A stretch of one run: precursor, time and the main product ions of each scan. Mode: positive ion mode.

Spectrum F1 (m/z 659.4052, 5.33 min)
> 102.0706 / 8
> 117.0947 / 3
> 124.0837 / 8
> 131.0737 / 6
> 133.0901 / 100
> 134.0934 / 6
> 144.0808 / 45
> 146.0973 / 4
> 155.1033 / 8
> 166.0949 / 31
> 175.1011 / 5
> 177.1174 / 73
> 178.1202 / 7
> 188.1078 / 13
> 199.1307 / 3
> 210.1223 / 6
> 221.1454 / 21
> 232.1369 / 3
> 265.1727 / 6
> 287.1536 / 3
> 309.1997 / 3
> 331.1808 / 3
> 375.2085 / 3
> 393.2229 / 3
> 463.2662 / 3
> 479.2600 / 3
> 481.2743 / 3
> 657.3835 / 4

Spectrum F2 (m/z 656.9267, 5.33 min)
> 102.0705 / 13
> 117.0956 / 3
> 122.0664 / 3
> 124.0843 / 10
> 131.0739 / 5
> 133.0900 / 100
> 134.0934 / 6
> 144.0811 / 43
> 146.0976 / 8
> 155.1038 / 12
> 166.0948 / 24
> 175.1015 / 6
> 177.1173 / 70
> 178.1202 / 5
> 188.1080 / 13
> 199.0990 / 3
> 199.1305 / 5
> 210.1229 / 6
> 221.1448 / 22
> 222.1484 / 3
> 265.1724 / 5
> 309.1999 / 4
> 331.1813 / 3
> 375.2106 / 3
> 435.2314 / 2
> 479.2621 / 2
> 523.2851 / 3
> 567.3154 / 2

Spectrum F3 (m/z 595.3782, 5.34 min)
> 126.0955 / 10
> 166.0916 / 20
> 178.0913 / 3
> 180.1073 / 9
> 285.1689 / 4
> 303.1798 / 7
> 327.1812 / 4
> 343.1758 / 7
> 344.1842 / 19
> 345.1954 / 82
> 345.8058 / 3
> 346.1967 / 43
> 347.1974 / 5
> 468.2631 / 2
> 469.2694 / 2
> 470.2867 / 100
> 470.9973 / 5
> 471.2866 / 86
> 472.2866 / 13
> 593.3516 / 3
> 595.3746 / 75

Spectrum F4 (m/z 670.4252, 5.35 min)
> 102.0711 / 25
> 111.0766 / 3
> 113.0628 / 3
> 117.0945 / 4
> 124.0846 / 24
> 131.0743 / 5
> 133.0903 / 100
> 134.0933 / 6
> 146.0982 / 18
> 155.1039 / 28
> 159.1056 / 3
> 168.1120 / 6
> 175.1011 / 8
> 177.1179 / 54
> 178.1212 / 5
> 199.1316 / 7
> 219.1289 / 2
> 221.1452 / 10
> 265.1723 / 2
> 667.3920 / 4
> 667.8898 / 5
> 668.3903 / 4

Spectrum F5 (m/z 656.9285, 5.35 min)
> 102.0715 / 16
> 117.0946 / 5
> 124.0842 / 18
> 131.0743 / 7
> 133.0903 / 100
> 134.0951 / 6
> 135.1046 / 4
> 144.0807 / 39
> 146.0987 / 8
> 155.1030 / 11
> 166.0945 / 29
> 168.1119 / 4
> 175.1016 / 7
> 177.1172 / 65
> 178.1217 / 7
> 180.1054 / 6
> 188.1076 / 11
> 199.1011 / 4
> 199.1308 / 4
> 210.1216 / 5
> 221.1452 / 18
> 222.1459 / 5
> 232.1338 / 4
> 243.1282 / 4
> 265.1723 / 8
> 283.1837 / 3
> 419.2380 / 4
> 523.2853 / 3

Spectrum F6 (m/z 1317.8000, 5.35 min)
> 117.0958 / 2
> 133.0894 / 18
> 134.0946 / 2
> 157.0892 / 1
> 175.1018 / 3
> 177.1159 / 8
> 180.1092 / 2
> 203.1287 / 1
> 219.1292 / 2
> 221.1423 / 3
> 241.1664 / 2
> 265.1714 / 2
> 309.2032 / 2
> 353.2304 / 1
> 397.2547 / 3
> 443.3121 / 1
> 485.3088 / 3
> 595.3690 / 6
> 596.3724 / 4
> 617.4242 / 2
> 689.8876 / 3
> 689.9184 / 2
> 1312.8323 / 2
> 1313.8412 / 2
> 1314.8182 / 3
> 1314.8657 / 2
> 1315.8781 / 2
> 1317.8019 / 100

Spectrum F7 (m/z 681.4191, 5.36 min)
> 102.0710 / 8
> 117.0946 / 3
> 122.0672 / 3
> 124.0845 / 7
> 131.0742 / 5
> 133.0904 / 100
> 134.0936 / 7
> 144.0814 / 52
> 146.0979 / 5
> 155.1034 / 10
> 166.0949 / 32
> 175.1011 / 6
> 177.1176 / 66
> 178.1210 / 8
> 188.1089 / 15
> 199.1320 / 4
> 210.1225 / 8
> 221.1455 / 20
> 232.1353 / 3
> 265.1732 / 8
> 287.1534 / 4
> 309.2020 / 4
> 331.1823 / 3
> 435.2330 / 3
> 481.2792 / 3
> 551.3228 / 3
> 567.3150 / 3
> 657.3885 / 3

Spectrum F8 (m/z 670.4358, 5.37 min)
> 102.0720 / 39
> 111.0769 / 5
> 113.0633 / 3
> 117.0957 / 4
> 124.0855 / 31
> 131.0746 / 6
> 133.0914 / 100
> 134.0937 / 6
> 146.0989 / 18
> 155.1044 / 22
> 159.1065 / 2
> 168.1124 / 4
> 175.1022 / 5
> 177.1187 / 55
> 178.1213 / 4
> 199.1314 / 5
> 221.1456 / 7
> 265.1730 / 2

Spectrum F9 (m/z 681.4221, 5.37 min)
> 102.0715 / 10
> 117.0960 / 4
> 122.0672 / 4
> 124.0850 / 8
> 131.0749 / 6
> 133.0908 / 100
> 134.0935 / 9
> 144.0820 / 50
> 146.0986 / 5
> 155.1039 / 11
> 166.0955 / 35
> 175.1019 / 6
> 177.1183 / 81
> 178.1214 / 7
> 188.1092 / 15
> 199.1008 / 3
> 199.1307 / 3
> 210.1238 / 8
> 221.1460 / 21
> 222.1505 / 3
> 232.1358 / 3
> 265.1729 / 6
> 287.1565 / 4
> 309.2005 / 4
> 331.1848 / 3
> 375.2120 / 3
> 525.3045 / 3
> 567.3185 / 3

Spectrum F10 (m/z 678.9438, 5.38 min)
> 102.0714 / 12
> 117.0948 / 4
> 124.0849 / 12
> 131.0750 / 6
> 133.0908 / 100
> 134.0941 / 7
> 144.0818 / 42
> 146.0990 / 7
> 155.1040 / 12
> 166.0957 / 30
> 175.1023 / 7
> 177.1182 / 69
> 178.1211 / 6
> 188.1096 / 12
> 199.1317 / 5
> 210.1230 / 5
> 221.1459 / 22
> 222.1489 / 3
> 232.1354 / 3
> 243.1280 / 3
> 265.1734 / 7
> 287.1574 / 3
> 309.2010 / 4
> 331.1855 / 3
> 479.2639 / 3
> 523.2928 / 3
> 613.3630 / 3
> 657.3906 / 3

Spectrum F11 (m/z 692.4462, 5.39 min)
> 102.0718 / 28
> 111.0777 / 4
> 113.0637 / 2
> 117.0954 / 4
> 124.0853 / 26
> 131.0747 / 5
> 133.0914 / 100
> 134.0939 / 7
> 146.0990 / 18
> 155.1046 / 24
> 159.1064 / 3
> 168.1125 / 5
> 175.1027 / 6
> 177.1190 / 57
> 178.1214 / 3
> 199.1329 / 7
> 219.1299 / 2
> 221.1460 / 10
> 265.1737 / 2
> 689.4045 / 4
> 689.9075 / 3
> 690.4124 / 2

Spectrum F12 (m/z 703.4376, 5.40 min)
> 102.0715 / 9
> 117.0952 / 4
> 122.0683 / 3
> 124.0849 / 8
> 131.0752 / 6
> 133.0912 / 100
> 134.0945 / 8
> 144.0824 / 60
> 146.0986 / 4
> 155.1046 / 10
> 166.0963 / 38
> 175.1026 / 7
> 177.1189 / 71
> 178.1215 / 7
> 188.1099 / 24
> 199.1013 / 3
> 199.1321 / 5
> 210.1239 / 11
> 221.1461 / 25
> 232.1372 / 4
> 243.1300 / 4
> 265.1732 / 7
> 287.1578 / 3
> 309.2018 / 5
> 331.1829 / 4
> 375.2143 / 3
> 657.3904 / 3
> 701.4187 / 4

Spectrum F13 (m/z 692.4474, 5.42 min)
> 102.0714 / 33
> 111.0762 / 3
> 113.0635 / 3
> 117.0947 / 4
> 124.0848 / 26
> 131.0744 / 5
> 133.0910 / 100
> 134.0929 / 7
> 146.0984 / 15
> 155.1043 / 21
> 168.1118 / 4
> 175.1016 / 6
> 177.1180 / 54
> 178.1208 / 3
> 199.1314 / 6
> 219.1305 / 2
> 221.1455 / 8
> 265.1716 / 2

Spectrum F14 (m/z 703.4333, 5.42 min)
> 102.0713 / 8
> 117.0943 / 4
> 122.0669 / 4
> 124.0844 / 8
> 131.0741 / 6
> 133.0904 / 100
> 134.0935 / 9
> 144.0813 / 57
> 146.0978 / 5
> 155.1033 / 9
> 166.0951 / 40
> 175.1011 / 8
> 177.1176 / 72
> 178.1207 / 6
> 188.1084 / 24
> 199.0995 / 3
> 199.1304 / 5
> 210.1222 / 10
> 221.1451 / 26
> 222.1477 / 3
> 232.1357 / 4
> 265.1717 / 7
> 287.1549 / 3
> 309.1983 / 4
> 331.1832 / 4
> 375.2102 / 3
> 613.3574 / 3
> 701.4157 / 4

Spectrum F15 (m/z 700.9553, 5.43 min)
> 102.0712 / 9
> 113.0625 / 3
> 117.0947 / 5
> 122.0678 / 3
> 124.0841 / 13
> 131.0746 / 5
> 133.0904 / 100
> 134.0930 / 5
> 144.0812 / 40
> 146.0975 / 6
> 155.1039 / 12
> 166.0952 / 28
> 175.1017 / 7
> 177.1173 / 69
> 178.1213 / 5
> 188.1080 / 16
> 199.1303 / 6
> 210.1225 / 5
> 219.1290 / 3
> 221.1451 / 23
> 243.1290 / 3
> 265.1736 / 7
> 287.1548 / 3
> 309.2003 / 4
> 331.1840 / 3
> 479.2592 / 3
> 613.3639 / 3
> 655.3707 / 3

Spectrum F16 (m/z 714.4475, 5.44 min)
> 102.0698 / 30
> 111.0746 / 3
> 113.0617 / 3
> 117.0931 / 5
> 124.0830 / 27
> 131.0726 / 6
> 133.0889 / 100
> 134.0915 / 6
> 146.0960 / 15
> 155.1016 / 20
> 159.1043 / 3
> 168.1092 / 5
> 175.0992 / 7
> 177.1154 / 50
> 178.1183 / 4
> 199.1284 / 7
> 219.1252 / 2
> 221.1422 / 8
> 265.1673 / 2

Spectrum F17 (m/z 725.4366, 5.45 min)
> 102.0694 / 9
> 117.0924 / 5
> 124.0823 / 9
> 131.0722 / 4
> 133.0883 / 100
> 134.0910 / 7
> 144.0795 / 55
> 146.0953 / 5
> 155.1012 / 9
> 166.0925 / 44
> 175.0985 / 7
> 177.1149 / 76
> 178.1176 / 7
> 188.1060 / 21
> 199.1281 / 4
> 210.1190 / 9
> 221.1418 / 23
> 232.1323 / 4
> 243.1238 / 3
> 265.1691 / 7
> 287.1508 / 4
> 309.1954 / 4
> 331.1766 / 4
> 375.2054 / 3
> 523.2781 / 3
> 613.3527 / 3
> 657.3757 / 3
> 701.4010 / 3

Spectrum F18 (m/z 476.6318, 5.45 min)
> 89.0612 / 2
> 102.0697 / 51
> 111.0746 / 6
> 113.0615 / 3
> 115.0774 / 3
> 117.0932 / 3
> 124.0827 / 27
> 131.0722 / 5
> 133.0885 / 100
> 134.0915 / 6
> 146.0961 / 16
> 155.1016 / 12
> 159.1035 / 2
> 168.1083 / 2
> 175.0988 / 3
> 177.1149 / 38
> 178.1182 / 3
> 180.1045 / 8
> 221.1415 / 3

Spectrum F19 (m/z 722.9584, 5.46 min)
> 102.0695 / 9
> 117.0929 / 4
> 124.0827 / 8
> 131.0722 / 5
> 133.0882 / 100
> 134.0912 / 6
> 144.0793 / 38
> 146.0964 / 7
> 155.1013 / 11
> 166.0924 / 29
> 175.0987 / 7
> 177.1149 / 67
> 178.1174 / 6
> 188.1056 / 19
> 199.1279 / 6
> 210.1192 / 7
> 219.1252 / 3
> 221.1413 / 22
> 232.1321 / 4
> 243.1545 / 2
> 265.1682 / 6
> 309.1960 / 5
> 331.1790 / 3
> 375.2039 / 3
> 523.2803 / 3
> 567.3080 / 3
> 613.3503 / 2
> 701.4012 / 3

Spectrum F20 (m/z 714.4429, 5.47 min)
> 102.0690 / 33
> 111.0735 / 3
> 113.0603 / 3
> 115.0758 / 2
> 117.0919 / 5
> 124.0816 / 31
> 131.0712 / 6
> 133.0877 / 100
> 134.0900 / 6
> 146.0947 / 16
> 155.1004 / 21
> 159.1026 / 3
> 168.1068 / 5
> 175.0969 / 6
> 177.1137 / 53
> 178.1167 / 4
> 199.1257 / 6
> 221.1398 / 9
> 265.1671 / 3

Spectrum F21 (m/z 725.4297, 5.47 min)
> 102.0683 / 8
> 117.0916 / 5
> 122.0645 / 3
> 124.0809 / 8
> 131.0707 / 7
> 133.0869 / 100
> 134.0895 / 7
> 144.0780 / 48
> 146.0939 / 5
> 155.1004 / 6
> 166.0911 / 39
> 175.0971 / 6
> 177.1132 / 70
> 178.1166 / 7
> 188.1042 / 19
> 199.0941 / 3
> 199.1255 / 4
> 210.1171 / 9
> 221.1393 / 20
> 232.1295 / 4
> 243.1213 / 3
> 265.1674 / 6
> 287.1480 / 3
> 309.1927 / 4
> 331.1758 / 3
> 481.2646 / 3
> 525.2909 / 3
> 701.3947 / 4

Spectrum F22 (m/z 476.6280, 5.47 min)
> 89.0606 / 3
> 102.0688 / 57
> 111.0740 / 5
> 113.0607 / 2
> 115.0760 / 3
> 117.0918 / 4
> 124.0814 / 28
> 131.0707 / 5
> 133.0870 / 100
> 134.0903 / 6
> 146.0945 / 12
> 155.0999 / 9
> 159.1019 / 3
> 168.1065 / 2
> 175.0972 / 4
> 177.1132 / 35
> 178.1164 / 3
> 180.1019 / 11
> 221.1390 / 3

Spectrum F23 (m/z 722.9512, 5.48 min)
> 89.0614 / 2
> 102.0689 / 9
> 113.0603 / 2
> 117.0920 / 4
> 124.0810 / 8
> 131.0711 / 6
> 133.0870 / 100
> 134.0906 / 6
> 144.0775 / 39
> 146.0943 / 6
> 155.0997 / 11
> 166.0904 / 23
> 175.0968 / 6
> 177.1130 / 60
> 178.1164 / 4
> 188.1045 / 14
> 199.1275 / 5
> 210.1160 / 6
> 221.1388 / 18
> 232.1303 / 4
> 254.1418 / 2
> 265.1651 / 5
> 309.1931 / 4
> 331.1745 / 3
> 435.2225 / 3
> 507.2852 / 3
> 595.3351 / 2
> 701.3952 / 2

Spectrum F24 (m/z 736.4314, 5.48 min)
> 102.0686 / 22
> 111.0731 / 2
> 113.0609 / 3
> 117.0923 / 4
> 124.0818 / 26
> 131.0708 / 6
> 133.0874 / 100
> 134.0901 / 7
> 146.0949 / 20
> 155.1001 / 22
> 159.1022 / 2
> 168.1080 / 6
> 175.0971 / 7
> 177.1137 / 58
> 178.1164 / 4
> 190.1211 / 2
> 199.1267 / 10
> 219.1250 / 3
> 221.1402 / 11
> 265.1657 / 3
> 733.4094 / 3
> 733.9157 / 3
> 736.4210 / 9

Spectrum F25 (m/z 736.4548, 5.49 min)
> 102.0688 / 31
> 111.0740 / 3
> 113.0606 / 3
> 117.0920 / 5
> 124.0816 / 29
> 131.0710 / 7
> 133.0877 / 100
> 134.0901 / 7
> 146.0944 / 16
> 155.1000 / 23
> 159.1021 / 3
> 168.1075 / 6
> 175.0969 / 8
> 177.1137 / 58
> 178.1163 / 5
> 199.1263 / 8
> 219.1233 / 2
> 221.1393 / 11
> 265.1655 / 3

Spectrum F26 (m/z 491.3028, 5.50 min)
> 102.0688 / 48
> 111.0737 / 5
> 113.0602 / 3
> 115.0763 / 3
> 117.0915 / 3
> 124.0816 / 30
> 131.0707 / 4
> 133.0872 / 100
> 134.0896 / 8
> 146.0942 / 14
> 155.1003 / 10
> 159.1025 / 3
> 168.1078 / 2
> 175.0975 / 3
> 177.1130 / 34
> 178.1166 / 3
> 221.1388 / 4

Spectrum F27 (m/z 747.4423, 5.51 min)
> 102.0684 / 6
> 113.0600 / 3
> 117.0919 / 5
> 124.0816 / 7
> 131.0713 / 6
> 133.0868 / 100
> 134.0899 / 8
> 144.0778 / 54
> 146.0942 / 5
> 155.0992 / 9
> 166.0910 / 39
> 175.0970 / 7
> 177.1134 / 66
> 178.1167 / 7
> 188.1040 / 24
> 199.1263 / 5
> 210.1174 / 11
> 219.1230 / 3
> 221.1398 / 22
> 232.1312 / 6
> 254.1422 / 3
> 265.1653 / 8
> 287.1483 / 4
> 309.1923 / 4
> 331.1760 / 3
> 569.3167 / 3
> 701.3969 / 3
> 745.4213 / 4

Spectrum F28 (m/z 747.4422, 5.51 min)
> 102.0684 / 7
> 117.0916 / 5
> 122.0638 / 3
> 124.0811 / 7
> 131.0706 / 6
> 133.0867 / 100
> 134.0895 / 6
> 144.0776 / 50
> 146.0939 / 4
> 155.0999 / 8
> 166.0909 / 34
> 175.0967 / 6
> 177.1128 / 62
> 178.1167 / 7
> 188.1037 / 17
> 199.1254 / 3
> 210.1172 / 9
> 221.1387 / 20
> 222.1422 / 3
> 232.1293 / 5
> 265.1655 / 5
> 287.1469 / 4
> 309.1923 / 4
> 331.1732 / 3
> 375.2010 / 3
> 569.3153 / 4
> 613.3476 / 3
> 745.4191 / 3

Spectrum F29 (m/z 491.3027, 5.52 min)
> 89.0608 / 2
> 102.0686 / 61
> 111.0726 / 7
> 115.0754 / 4
> 117.0914 / 3
> 124.0813 / 26
> 131.0713 / 5
> 133.0868 / 100
> 134.0895 / 7
> 146.0937 / 17
> 155.0993 / 10
> 159.1020 / 3
> 168.1074 / 3
> 175.0968 / 4
> 177.1129 / 36
> 178.1144 / 3
> 221.1398 / 4

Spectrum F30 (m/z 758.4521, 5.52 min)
> 102.0685 / 22
> 111.0736 / 3
> 113.0603 / 3
> 117.0917 / 4
> 124.0815 / 24
> 131.0709 / 6
> 133.0872 / 100
> 134.0901 / 6
> 146.0944 / 19
> 155.0997 / 23
> 159.1009 / 3
> 161.1168 / 2
> 168.1077 / 7
> 175.0972 / 9
> 177.1134 / 63
> 178.1160 / 5
> 190.1205 / 3
> 199.1264 / 9
> 219.1229 / 3
> 221.1395 / 15
> 243.1521 / 2
> 265.1647 / 4
> 755.4249 / 4
> 755.9286 / 3
> 756.4267 / 3

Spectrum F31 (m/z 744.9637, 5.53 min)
> 102.0678 / 11
> 111.0729 / 3
> 113.0600 / 5
> 117.0909 / 6
> 124.0815 / 14
> 131.0697 / 6
> 133.0864 / 100
> 134.0897 / 7
> 144.0778 / 41
> 146.0939 / 10
> 155.0988 / 15
> 166.0907 / 31
> 168.1059 / 4
> 175.0980 / 9
> 177.1127 / 66
> 178.1176 / 3
> 188.1036 / 12
> 199.1252 / 7
> 210.1165 / 6
> 219.1229 / 4
> 221.1385 / 24
> 222.1413 / 5
> 232.1315 / 5
> 254.1417 / 4
> 265.1659 / 6
> 287.1489 / 3
> 309.1928 / 5
> 331.1740 / 3

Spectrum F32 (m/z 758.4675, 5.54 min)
> 102.0690 / 28
> 111.0735 / 3
> 113.0606 / 4
> 117.0918 / 5
> 124.0816 / 25
> 131.0708 / 7
> 133.0875 / 100
> 134.0901 / 6
> 146.0943 / 17
> 155.0999 / 23
> 159.1016 / 3
> 168.1070 / 6
> 175.0973 / 7
> 177.1136 / 58
> 178.1160 / 4
> 199.1261 / 7
> 219.1229 / 2
> 221.1395 / 11
> 265.1654 / 3

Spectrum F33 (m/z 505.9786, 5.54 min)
> 102.0687 / 54
> 111.0737 / 6
> 113.0605 / 3
> 115.0762 / 3
> 117.0913 / 4
> 124.0819 / 31
> 131.0709 / 4
> 133.0873 / 100
> 134.0900 / 7
> 146.0944 / 14
> 155.1000 / 11
> 159.1015 / 3
> 168.1074 / 2
> 175.0973 / 3
> 177.1131 / 36
> 178.1152 / 3
> 221.1382 / 4

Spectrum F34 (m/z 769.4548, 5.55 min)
> 102.0684 / 6
> 117.0919 / 5
> 122.0645 / 3
> 124.0808 / 7
> 131.0706 / 5
> 133.0868 / 100
> 134.0901 / 8
> 144.0776 / 49
> 146.0933 / 4
> 155.0990 / 7
> 166.0907 / 35
> 175.0966 / 6
> 177.1129 / 60
> 178.1162 / 6
> 188.1032 / 20
> 199.1259 / 5
> 210.1169 / 10
> 221.1393 / 20
> 222.1407 / 3
> 232.1289 / 5
> 243.1222 / 3
> 254.1425 / 4
> 265.1654 / 6
> 287.1485 / 3
> 309.1916 / 4
> 331.1750 / 4
> 375.1992 / 3
> 701.3972 / 3

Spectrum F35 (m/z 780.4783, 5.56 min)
> 102.0689 / 24
> 111.0740 / 2
> 113.0604 / 3
> 115.0758 / 2
> 117.0920 / 5
> 124.0817 / 25
> 131.0713 / 6
> 133.0876 / 100
> 134.0902 / 5
> 146.0950 / 17
> 155.1001 / 19
> 159.1026 / 3
> 161.1181 / 2
> 168.1083 / 6
> 175.0974 / 7
> 177.1137 / 59
> 178.1161 / 5
> 190.1205 / 2
> 199.1266 / 9
> 219.1244 / 3
> 221.1398 / 12
> 265.1671 / 3
> 309.1935 / 2
> 777.4396 / 3
> 777.9434 / 3

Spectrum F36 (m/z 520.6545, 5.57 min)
> 102.0692 / 47
> 111.0738 / 5
> 113.0608 / 2
> 117.0922 / 3
> 124.0820 / 35
> 131.0712 / 3
> 133.0876 / 100
> 134.0905 / 5
> 146.0949 / 17
> 155.1001 / 14
> 159.1028 / 2
> 168.1073 / 2
> 175.0972 / 4
> 177.1139 / 42
> 178.1164 / 3
> 221.1399 / 4

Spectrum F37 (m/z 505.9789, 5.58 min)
> 89.0604 / 2
> 102.0687 / 59
> 111.0737 / 7
> 113.0606 / 4
> 115.0775 / 2
> 117.0925 / 2
> 124.0813 / 30
> 131.0703 / 4
> 133.0870 / 100
> 134.0900 / 7
> 139.0525 / 2
> 144.0786 / 3
> 146.0948 / 17
> 155.1000 / 14
> 159.1011 / 4
> 168.1078 / 4
> 174.0757 / 4
> 175.0961 / 4
> 177.1128 / 37
> 178.1165 / 3
> 180.1036 / 9
> 181.1079 / 2
> 199.1264 / 3
> 221.1374 / 5
> 303.1715 / 3

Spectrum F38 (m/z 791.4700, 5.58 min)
> 102.0682 / 5
> 117.0916 / 5
> 122.0643 / 3
> 124.0815 / 7
> 131.0712 / 5
> 133.0872 / 100
> 134.0903 / 6
> 144.0780 / 57
> 146.0946 / 5
> 155.1000 / 8
> 166.0910 / 40
> 175.0971 / 7
> 177.1133 / 72
> 178.1163 / 7
> 188.1039 / 23
> 199.1275 / 5
> 210.1169 / 9
> 221.1395 / 21
> 232.1312 / 7
> 254.1443 / 4
> 265.1668 / 8
> 287.1469 / 4
> 309.1926 / 5
> 331.1752 / 4
> 479.2495 / 3
> 613.3492 / 3
> 745.4265 / 4
> 789.4487 / 4

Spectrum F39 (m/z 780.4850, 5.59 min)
> 102.0695 / 27
> 111.0745 / 4
> 113.0615 / 4
> 115.0772 / 2
> 117.0924 / 5
> 124.0828 / 27
> 131.0722 / 7
> 133.0883 / 100
> 134.0911 / 6
> 146.0954 / 16
> 155.1012 / 22
> 159.1032 / 3
> 168.1091 / 6
> 175.0992 / 8
> 177.1147 / 48
> 178.1175 / 4
> 190.1232 / 2
> 199.1271 / 8
> 219.1251 / 3
> 221.1418 / 11
> 265.1682 / 3

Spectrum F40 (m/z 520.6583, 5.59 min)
> 102.0696 / 47
> 111.0743 / 5
> 113.0613 / 2
> 115.0773 / 2
> 117.0927 / 3
> 124.0822 / 29
> 131.0717 / 4
> 133.0881 / 100
> 134.0908 / 5
> 146.0958 / 15
> 155.1013 / 14
> 168.1091 / 3
> 175.0988 / 3
> 177.1142 / 37
> 178.1172 / 3
> 221.1411 / 4

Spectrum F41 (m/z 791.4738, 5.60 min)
> 89.0610 / 3
> 102.0691 / 8
> 113.0611 / 3
> 117.0925 / 7
> 122.0649 / 4
> 124.0820 / 6
> 131.0724 / 7
> 133.0879 / 100
> 134.0909 / 9
> 144.0785 / 47
> 146.0950 / 5
> 155.1008 / 9
> 166.0920 / 38
> 175.0976 / 7
> 177.1143 / 61
> 178.1173 / 7
> 188.1051 / 23
> 199.1277 / 5
> 210.1189 / 11
> 219.1249 / 3
> 221.1413 / 23
> 232.1318 / 7
> 243.1546 / 3
> 265.1665 / 7
> 287.1497 / 4
> 309.1949 / 4
> 331.1753 / 4
> 745.4260 / 3

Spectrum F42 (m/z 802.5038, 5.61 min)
> 102.0703 / 27
> 111.0752 / 3
> 113.0618 / 3
> 117.0934 / 5
> 124.0834 / 27
> 131.0729 / 8
> 133.0894 / 100
> 134.0918 / 6
> 146.0967 / 18
> 155.1022 / 23
> 159.1040 / 3
> 161.1204 / 2
> 168.1100 / 6
> 175.0993 / 7
> 177.1161 / 60
> 178.1188 / 5
> 199.1293 / 8
> 219.1259 / 4
> 221.1426 / 15
> 243.1552 / 2
> 265.1699 / 4

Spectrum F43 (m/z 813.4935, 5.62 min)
> 102.0699 / 5
> 117.0930 / 7
> 122.0664 / 4
> 124.0830 / 8
> 131.0732 / 8
> 133.0889 / 100
> 134.0921 / 9
> 144.0795 / 59
> 146.0957 / 5
> 155.1024 / 8
> 157.0879 / 4
> 159.1040 / 4
> 166.0931 / 45
> 175.0998 / 10
> 177.1156 / 74
> 178.1191 / 6
> 188.1063 / 25
> 199.1287 / 7
> 210.1203 / 13
> 219.1266 / 3
> 221.1426 / 25
> 232.1331 / 10
> 254.1470 / 5
> 265.1707 / 8
> 287.1517 / 4
> 309.1974 / 5
> 331.1794 / 4
> 701.4129 / 3

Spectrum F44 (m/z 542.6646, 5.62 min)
> 102.0700 / 38
> 111.0747 / 3
> 117.0936 / 3
> 124.0832 / 31
> 131.0732 / 6
> 133.0889 / 100
> 134.0924 / 6
> 144.0793 / 25
> 146.0966 / 22
> 155.1013 / 13
> 166.0934 / 11
> 168.1088 / 8
> 175.0991 / 4
> 177.1155 / 68
> 178.1187 / 5
> 188.1058 / 4
> 190.1225 / 3
> 199.0972 / 3
> 221.1427 / 14
> 265.1686 / 4
> 305.1626 / 4
> 331.1790 / 4
> 349.1908 / 9
> 393.2174 / 9
> 437.2452 / 7
> 481.2718 / 7
> 525.3008 / 9
> 526.3021 / 3

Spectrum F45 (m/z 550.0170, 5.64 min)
> 102.0713 / 54
> 111.0760 / 6
> 113.0632 / 3
> 115.0785 / 2
> 117.0943 / 5
> 124.0845 / 33
> 131.0741 / 5
> 133.0905 / 100
> 134.0928 / 6
> 146.0978 / 19
> 155.1038 / 16
> 159.1051 / 3
> 168.1113 / 3
> 175.1009 / 5
> 177.1174 / 44
> 178.1206 / 4
> 221.1439 / 5

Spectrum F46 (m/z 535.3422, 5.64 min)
> 102.0712 / 61
> 111.0762 / 6
> 113.0635 / 3
> 115.0784 / 2
> 117.0941 / 3
> 124.0844 / 31
> 131.0731 / 5
> 133.0899 / 100
> 134.0929 / 7
> 146.0979 / 18
> 155.1026 / 14
> 159.1062 / 3
> 168.1117 / 4
> 175.1016 / 5
> 177.1171 / 39
> 178.1206 / 4
> 221.1433 / 4

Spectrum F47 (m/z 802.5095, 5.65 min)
> 102.0712 / 28
> 111.0763 / 5
> 113.0628 / 4
> 117.0947 / 6
> 124.0844 / 23
> 131.0737 / 7
> 133.0899 / 100
> 134.0945 / 8
> 144.0817 / 5
> 146.0977 / 21
> 155.1035 / 25
> 159.1052 / 5
> 161.1223 / 3
> 166.0927 / 2
> 168.1115 / 7
> 175.1001 / 9
> 177.1172 / 59
> 178.1197 / 4
> 190.1257 / 3
> 199.1309 / 11
> 219.1276 / 2
> 221.1441 / 14
> 265.1711 / 5
> 309.1980 / 3
> 799.4716 / 4
> 799.9717 / 5
> 800.4667 / 3

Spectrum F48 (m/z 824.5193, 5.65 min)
> 102.0711 / 21
> 111.0763 / 2
> 113.0631 / 3
> 117.0946 / 5
> 124.0845 / 24
> 131.0745 / 6
> 133.0904 / 100
> 134.0934 / 6
> 146.0977 / 18
> 155.1034 / 19
> 159.1067 / 3
> 161.1223 / 2
> 168.1111 / 5
> 175.1017 / 9
> 177.1174 / 60
> 178.1206 / 4
> 190.1247 / 2
> 199.1308 / 8
> 219.1284 / 3
> 221.1453 / 13
> 243.1580 / 3
> 265.1715 / 4
> 309.1990 / 2

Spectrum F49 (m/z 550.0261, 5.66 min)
> 89.0638 / 2
> 102.0727 / 49
> 111.0777 / 5
> 113.0645 / 3
> 115.0815 / 3
> 117.0965 / 4
> 124.0861 / 30
> 131.0758 / 4
> 133.0920 / 100
> 134.0948 / 7
> 146.0998 / 17
> 155.1053 / 13
> 159.1083 / 2
> 168.1137 / 3
> 175.1034 / 4
> 177.1195 / 38
> 178.1228 / 3
> 221.1469 / 4

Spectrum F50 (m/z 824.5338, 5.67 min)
> 102.0722 / 27
> 111.0775 / 2
> 113.0643 / 4
> 115.0805 / 3
> 117.0958 / 6
> 124.0858 / 27
> 131.0759 / 9
> 133.0917 / 100
> 134.0946 / 8
> 146.0997 / 19
> 155.1053 / 27
> 157.0922 / 3
> 159.1078 / 3
> 161.1237 / 3
> 168.1135 / 8
> 175.1037 / 8
> 177.1195 / 64
> 178.1227 / 5
> 190.1270 / 3
> 199.1332 / 8
> 219.1319 / 4
> 221.1477 / 14
> 243.1612 / 3
> 265.1750 / 4
> 309.2037 / 3
> 821.4946 / 2
> 822.0065 / 2

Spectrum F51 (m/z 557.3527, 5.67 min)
> 89.0636 / 3
> 102.0721 / 38
> 124.0861 / 36
> 131.0755 / 5
> 133.0917 / 100
> 134.0947 / 8
> 144.0827 / 26
> 146.0993 / 21
> 155.1049 / 14
> 166.0962 / 10
> 168.1129 / 8
> 175.1031 / 5
> 177.1194 / 63
> 178.1235 / 6
> 188.1113 / 4
> 190.1277 / 4
> 221.1479 / 12
> 265.1747 / 4
> 305.1677 / 4
> 331.1871 / 3
> 349.1957 / 8
> 393.2249 / 10
> 419.2445 / 3
> 437.2531 / 10
> 481.2827 / 6
> 525.3127 / 7
> 526.3145 / 3
> 555.3284 / 3

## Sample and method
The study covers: Homo sapiens, Rattus norvegicus
MS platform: maXis
Preparation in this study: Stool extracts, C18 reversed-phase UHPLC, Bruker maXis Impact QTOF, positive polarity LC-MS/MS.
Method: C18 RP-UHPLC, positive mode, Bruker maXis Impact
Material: stool
Dataset: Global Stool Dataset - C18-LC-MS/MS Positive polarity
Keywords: Stool
